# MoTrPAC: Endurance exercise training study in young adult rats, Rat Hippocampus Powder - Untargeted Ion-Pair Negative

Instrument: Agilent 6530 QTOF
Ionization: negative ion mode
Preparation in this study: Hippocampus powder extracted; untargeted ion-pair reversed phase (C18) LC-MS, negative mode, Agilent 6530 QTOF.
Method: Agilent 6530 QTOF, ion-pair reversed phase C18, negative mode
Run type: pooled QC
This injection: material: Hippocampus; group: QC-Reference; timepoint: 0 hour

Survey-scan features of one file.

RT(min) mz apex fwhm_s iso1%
6.50 459.004 1.4e3 9 -
6.50 477.006 1.2e3 6 -
6.50 589.018 1.1e3 8 -
6.50 504.061 9.5e2 7 -
6.50 595.033 9.2e2 6 -
6.50 474.966 8.1e2 4 -
6.50 571.016 7.8e2 6 -
6.50 539.011 7.8e2 5 -
6.52 549.032 1.0e3 9 -
6.52 611.144 8.8e2 18 -
6.52 513.030 8.5e2 7 -
6.52 625.038 7.9e2 16 -
6.54 483.019 1.5e3 10 -
6.54 368.971 7.8e2 7 -
6.54 680.957 7.1e2 8 -
6.55 450.975 1.1e3 12 -
6.55 535.010 1.1e3 13 -
6.55 528.994 8.5e2 13 -
6.57 982.023 9.3e2 16 -
6.59 982.014 1.0e3 18 -
6.59 503.093 8.9e2 4 -
6.59 565.026 8.2e2 11 -
6.59 619.028 7.9e2 13 -
6.60 146.983 2.6e3 7 -
6.60 92.929 2.0e3 9 -
6.60 148.981 1.4e3 6 -
6.60 473.087 1.2e3 6 -
6.60 543.044 1.1e3 15 -
6.60 361.073 9.8e2 9 -
6.60 607.013 8.9e2 10 -
6.60 429.152 8.4e2 5 -
6.62 203.082 2.5e3 7 -
6.62 449.091 1.1e3 8 -
6.62 587.138 1.1e3 9 -
6.62 531.092 7.0e2 7 -
6.62 707.045 7.0e2 8 -
6.62 617.007 7.0e2 14 -
6.64 443.074 1.8e3 10 -
6.64 567.065 1.6e3 6 -
6.64 99.926 1.6e3 5 -
6.64 94.926 1.2e3 10 -
6.64 649.065 1.1e3 13 -
6.64 522.969 1.1e3 8 -
6.64 445.069 1.0e3 7 -
6.64 561.047 8.2e2 10 -
6.64 643.050 7.7e2 8 -
6.65 346.295 1.2e3 18 -
6.65 1052.943 1.1e3 9 -
6.65 487.101 9.3e2 10 -
6.65 485.058 8.5e2 7 -
6.65 505.138 8.2e2 7 -
6.65 476.142 7.9e2 11 -
6.67 587.004 1.6e3 11 35
6.67 525.078 1.4e3 11 -
6.67 680.966 8.5e2 11 -
6.67 116.972 7.7e2 9 -
6.67 631.031 7.5e2 8 -
6.69 580.984 1.3e3 10 -
6.69 507.043 9.3e2 6 -
6.69 546.987 7.7e2 7 -
6.70 1037.931 2.1e3 18 -
6.70 505.000 2.1e3 13 -
6.70 628.986 1.0e3 6 -
6.70 521.001 7.8e2 6 -
6.72 596.987 1.7e3 10 -
6.72 171.007 1.3e3 10 -
6.72 514.984 1.2e3 5 -
6.72 480.986 1.1e3 13 -
6.72 622.971 1.1e3 7 -
6.72 217.004 8.7e2 7 -
6.72 556.969 7.3e2 11 -
6.72 474.964 7.3e2 8 -
6.74 598.958 1.1e3 13 -
6.74 432.981 9.1e2 4 -
6.75 162.995 1.0e3 7 -
6.75 1038.930 8.5e2 22 -
6.75 395.005 8.4e2 7 -
6.75 401.019 8.3e2 9 -
6.77 593.054 1.7e3 6 -
6.77 527.049 1.2e3 5 -
6.77 503.004 8.9e2 8 -
6.77 382.988 7.3e2 11 -
6.79 511.048 2.5e3 15 -
6.79 565.058 2.5e3 4 -
6.79 387.059 2.4e3 9 -
6.79 543.082 2.2e3 5 -
6.79 555.074 2.1e3 11 -
6.79 551.058 1.9e3 8 -
6.79 637.079 1.9e3 8 -
6.79 595.088 1.9e3 4 -
6.79 533.068 1.8e3 4 -
6.79 160.998 1.7e3 5 -
6.79 569.012 1.6e3 5 -
6.79 449.058 1.5e3 4 -
6.79 571.068 1.5e3 7 -
6.79 473.035 1.2e3 8 -
6.79 677.125 1.2e3 4 -
6.79 647.059 1.0e3 7 -
6.79 583.031 1.0e3 4 -
6.79 617.057 1.0e3 6 -
6.79 629.035 9.5e2 6 -
6.79 457.000 9.0e2 19 -
6.80 607.156 2.4e3 5 -
6.80 639.117 2.3e3 4 36
6.80 471.040 2.2e3 7 -
6.80 725.130 1.6e3 4 -
6.80 489.039 1.6e3 6 -
6.80 411.019 1.5e3 6 -
6.80 1024.041 1.5e3 5 -
6.80 553.042 1.5e3 6 -
6.80 425.036 1.3e3 13 -
6.80 577.080 1.3e3 6 -
6.80 552.106 1.3e3 6 -
6.80 703.103 1.2e3 4 -
6.80 585.021 1.2e3 8 -
6.80 721.148 1.2e3 5 -
6.80 769.152 1.1e3 4 -
6.80 427.012 1.1e3 9 -
6.80 761.104 1.1e3 4 -
6.80 539.085 1.1e3 5 -
6.80 699.056 1.0e3 5 -
6.80 677.067 1.0e3 4 -
6.80 689.163 9.0e2 4 -
6.80 803.098 8.8e2 5 -
6.80 526.977 6.8e2 10 -
6.82 563.131 2.3e3 6 35
6.82 745.142 2.0e3 5 -
6.82 657.069 2.0e3 6 -
6.82 519.105 2.0e3 8 -
6.82 641.095 2.0e3 4 -
6.82 391.034 1.9e3 5 -
6.82 305.056 1.9e3 4 -
6.82 531.032 1.6e3 4 -
6.82 615.070 1.4e3 7 -
6.82 448.995 1.3e3 11 -
6.82 577.014 1.1e3 6 -
6.82 493.021 1.0e3 13 -
6.82 645.131 1.0e3 4 -
6.82 1052.954 9.1e2 18 -
6.82 434.349 8.8e2 6 -
6.82 545.045 8.5e2 10 -
6.82 535.072 8.1e2 8 -
6.82 561.096 6.8e2 7 -
6.84 393.075 1.7e3 8 -
6.84 426.077 1.7e3 7 -
6.84 345.011 1.2e3 10 -
6.84 429.045 1.1e3 15 -
6.84 532.990 9.4e2 11 -
6.84 488.998 9.2e2 9 -
6.84 537.051 8.8e2 15 -
6.85 549.027 2.3e3 21 -
6.85 1001.920 1.6e3 9 -
6.85 591.020 1.0e3 7 -
6.85 385.022 8.1e2 14 -
6.85 673.019 8.1e2 16 -
6.85 575.021 7.9e2 8 -
6.85 486.221 7.7e2 15 -
6.87 78.919 2.4e3 6 -
6.87 999.924 1.9e3 6 -
6.87 306.076 9.1e2 9 -
6.89 180.842 1.9e3 8 -
6.89 635.141 1.2e3 7 -
6.89 607.132 1.2e3 3 -
6.89 574.094 1.1e3 6 -
6.90 165.894 1.5e3 9 -
6.90 631.033 1.1e3 14 -
6.90 163.897 1.1e3 11 -
6.90 404.042 1.0e3 9 -
6.92 526.171 2.0e3 9 31
6.92 593.047 1.5e3 8 -
6.92 543.011 1.4e3 16 -
6.92 461.009 9.0e2 7 -
6.92 629.112 8.9e2 9 -
6.92 502.995 8.5e2 8 -
6.92 530.070 8.1e2 7 -
6.92 508.028 7.5e2 8 -
6.92 592.942 7.2e2 5 -
6.93 431.052 1.0e3 11 -
6.93 531.002 7.5e2 6 -
6.93 750.978 7.0e2 8 -
6.93 548.153 6.9e2 7 -
6.95 467.023 2.1e3 22 -
6.95 188.018 1.0e3 7 -
6.95 624.956 7.4e2 7 -
6.97 166.019 1.6e3 8 -
6.97 507.039 1.3e3 13 -
6.97 666.999 7.5e2 12 -
6.97 711.002 7.4e2 7 -
6.98 625.011 1.1e3 21 -
6.98 476.140 1.0e3 5 -
6.98 486.045 6.8e2 10 -
7.00 582.967 1.2e3 14 -
7.00 591.006 1.0e3 12 -
7.00 588.982 9.9e2 9 -
7.00 513.055 8.2e2 6 -
7.00 648.974 7.3e2 10 -
7.02 464.990 1.3e3 21 -
7.02 299.005 1.1e3 7 -
7.03 340.995 1.1e3 15 -
7.03 746.972 1.0e3 9 -
7.03 518.954 9.5e2 9 -
7.03 507.975 9.4e2 12 -
7.03 500.959 7.7e2 14 -
7.03 614.981 7.6e2 10 -
7.05 572.993 8.3e2 8 -
7.07 580.988 2.5e3 15 -
7.07 440.968 1.3e3 12 -
7.07 524.974 8.7e2 15 -
7.07 347.012 7.2e2 12 -
7.07 957.965 7.2e2 12 -
7.08 556.971 1.8e3 11 -
7.08 217.004 1.7e3 9 -
7.08 710.992 1.2e3 15 -
7.08 640.945 1.2e3 9 -
7.08 506.003 1.0e3 9 -
7.08 374.995 8.3e2 26 -
7.08 682.957 7.8e2 10 -
7.08 635.003 6.8e2 7 -
7.10 598.958 2.5e3 9 -
7.10 516.955 1.8e3 37 -
7.10 669.005 1.7e3 9 -
7.10 674.941 7.5e2 4 -
7.12 628.992 2.6e3 7 -
7.12 704.977 1.3e3 10 -
7.12 698.930 1.3e3 8 -
7.12 658.939 8.9e2 8 -
7.12 700.933 8.8e2 11 -
7.12 616.934 8.8e2 5 -
7.13 722.951 1.4e3 14 -
7.13 983.993 8.3e2 17 -
7.13 762.961 7.5e2 27 -
7.15 236.973 1.0e3 6 -
7.15 618.920 1.0e3 23 -
7.15 588.006 9.3e2 11 -
7.15 1062.018 8.3e2 29 -
7.15 965.999 6.8e2 8 -
7.17 468.130 1.7e3 5 -
7.17 842.070 1.2e3 11 -
7.17 662.604 9.6e2 9 -
7.17 730.088 7.1e2 6 -
7.18 782.062 2.5e3 8 -
7.18 698.079 2.4e3 8 24
7.18 1015.638 2.1e3 6 100
7.18 119.947 2.1e3 6 -
7.18 638.023 2.0e3 6 35
7.18 826.109 1.5e3 6 -
7.18 766.088 1.5e3 7 -
7.18 820.091 1.4e3 7 39
7.18 800.024 1.1e3 7 -
7.18 808.042 1.1e3 9 -
7.18 804.042 1.0e3 8 -
7.18 805.033 9.5e2 8 -
7.18 816.037 9.4e2 10 -
7.18 892.119 9.0e2 6 -
7.18 902.091 8.9e2 9 -
7.18 578.028 8.0e2 5 -
7.18 1006.072 8.0e2 6 -
7.18 701.996 7.7e2 8 68
7.18 729.016 6.8e2 9 -
7.20 516.958 1.5e3 17 -
7.20 924.074 1.4e3 7 43
7.20 612.071 1.1e3 5 -
7.20 955.115 1.1e3 5 -
7.20 759.979 1.0e3 8 -
7.20 474.967 9.7e2 13 -
7.20 829.083 8.5e2 11 -
7.20 677.977 8.4e2 8 -
7.20 647.008 7.6e2 10 -
7.22 576.031 2.4e3 8 -
7.22 655.992 8.6e2 7 -
7.22 880.034 7.3e2 7 -
7.23 563.038 1.4e3 12 -
7.23 540.969 1.3e3 17 -
7.23 638.970 1.2e3 15 -
7.23 117.929 9.3e2 29 -
7.23 930.094 7.6e2 9 -
7.23 728.969 7.5e2 11 -
7.25 59.015 2.1e3 6 -
7.25 234.976 1.7e3 17 -
7.25 603.048 8.6e2 10 -
7.27 726.093 1.5e3 10 -
7.27 143.991 1.4e3 10 -
7.27 551.029 7.9e2 9 -
7.27 558.950 7.2e2 6 -
7.28 481.987 7.1e2 23 -
7.28 644.979 6.8e2 10 -
7.30 1007.133 1.3e3 5 -
7.30 985.150 1.0e3 13 -
7.32 751.012 7.6e2 9 -
7.32 483.956 7.6e2 7 -
7.32 398.981 7.4e2 8 -
7.33 982.016 1.4e3 42 -
7.33 507.976 1.1e3 21 -
7.33 525.946 8.1e2 10 -
7.33 786.981 7.2e2 7 -
7.35 549.970 8.1e2 21 -
7.35 429.012 6.8e2 34 -
7.37 664.962 1.2e3 10 47
7.37 589.978 1.2e3 24 -
7.38 622.975 1.8e3 34 -
7.38 340.995 1.5e3 10 -
7.38 522.974 1.5e3 10 -
7.38 540.972 1.3e3 17 34
7.38 682.952 1.1e3 8 -
7.38 299.007 1.0e3 21 -
7.38 674.943 7.4e2 8 -
7.38 558.964 7.4e2 4 -
7.38 566.974 7.3e2 13 -
7.38 465.987 7.0e2 17 -
7.40 425.972 1.0e3 12 -
7.40 728.951 7.8e2 6 -
7.40 614.993 7.8e2 15 -
7.40 416.980 6.9e2 9 -
7.40 957.980 6.8e2 11 -
7.42 593.019 1.2e3 16 -
7.42 686.973 1.1e3 36 -
7.42 134.895 1.0e3 16 -
7.42 501.958 6.9e2 10 -
7.43 562.985 1.8e3 17 -
7.43 710.993 1.5e3 10 -
7.43 746.958 9.0e2 18 -
7.45 608.968 1.1e3 7 -
7.45 708.949 8.0e2 13 -
7.45 696.974 7.3e2 8 -
7.45 656.970 7.2e2 9 -
7.47 551.026 1.0e3 8 -
7.47 724.949 8.0e2 12 -
7.48 431.016 1.4e3 11 -
7.48 846.939 6.9e2 17 -
7.50 466.989 1.6e3 9 -
7.50 630.993 1.3e3 15 -
7.50 590.985 1.1e3 6 -
7.50 637.006 1.0e3 14 -
7.50 684.952 8.3e2 13 -
7.52 103.004 1.9e3 7 -
7.52 1024.005 1.4e3 6 -
7.52 228.998 1.2e3 4 -
7.52 464.989 1.2e3 22 -
7.52 600.956 1.1e3 22 -
7.52 568.969 1.1e3 15 -
7.52 542.974 1.1e3 8 -
7.52 650.969 1.0e3 10 -
7.52 436.996 1.0e3 4 -
7.52 494.980 1.0e3 5 -
7.52 648.959 1.0e3 6 -
7.52 425.000 1.0e3 16 -
7.52 498.163 9.7e2 8 -
7.52 594.976 9.4e2 6 -
7.52 576.983 9.2e2 7 -
7.52 442.975 7.3e2 11 -
7.53 548.990 2.1e3 13 -
7.53 513.017 1.4e3 12 -
7.53 556.970 1.3e3 22 -
7.53 510.976 1.0e3 8 -
7.53 666.958 8.8e2 7 -
7.53 532.992 8.8e2 13 -
7.53 582.973 7.7e2 10 -
7.53 712.997 7.5e2 9 -
7.53 742.916 7.4e2 14 -
7.53 706.974 7.1e2 8 -
7.55 538.998 1.1e3 25 -
7.55 634.960 1.0e3 11 -
7.55 614.981 9.2e2 8 -
7.55 730.952 9.0e2 6 -
7.55 696.990 8.7e2 8 -
7.55 754.978 7.8e2 7 -
7.55 508.977 7.6e2 13 -
7.57 524.972 1.4e3 20 -
7.57 474.966 9.1e2 31 -
7.57 496.990 8.9e2 7 -
7.57 476.137 8.6e2 8 -
7.57 555.010 8.4e2 9 -
7.58 545.013 2.0e3 21 -
7.58 604.974 1.9e3 36 -
7.58 131.945 1.2e3 20 -
7.58 672.981 9.4e2 17 -
7.58 618.982 8.3e2 10 -
7.58 560.952 7.7e2 6 -
7.58 188.016 7.5e2 10 -
7.58 133.925 6.8e2 7 -
7.60 115.921 1.9e3 11 -
7.60 482.981 1.1e3 26 -
7.60 299.005 8.0e2 7 -
7.62 704.975 1.2e3 15 -
7.62 215.922 8.7e2 13 -
7.62 804.949 8.2e2 18 -
7.62 621.001 7.3e2 21 -
7.62 676.932 7.1e2 10 -
7.62 474.141 7.0e2 12 -
7.63 460.190 1.7e3 13 -
7.63 141.017 1.7e3 15 -
7.63 100.934 1.5e3 28 -
7.63 143.991 1.4e3 9 -
7.63 472.146 1.4e3 17 -
7.63 638.975 1.3e3 12 -
7.63 626.948 1.2e3 8 -
7.63 786.978 9.9e2 23 -
7.63 554.150 8.9e2 19 -
7.63 728.954 8.8e2 6 -
7.63 688.979 7.3e2 13 -
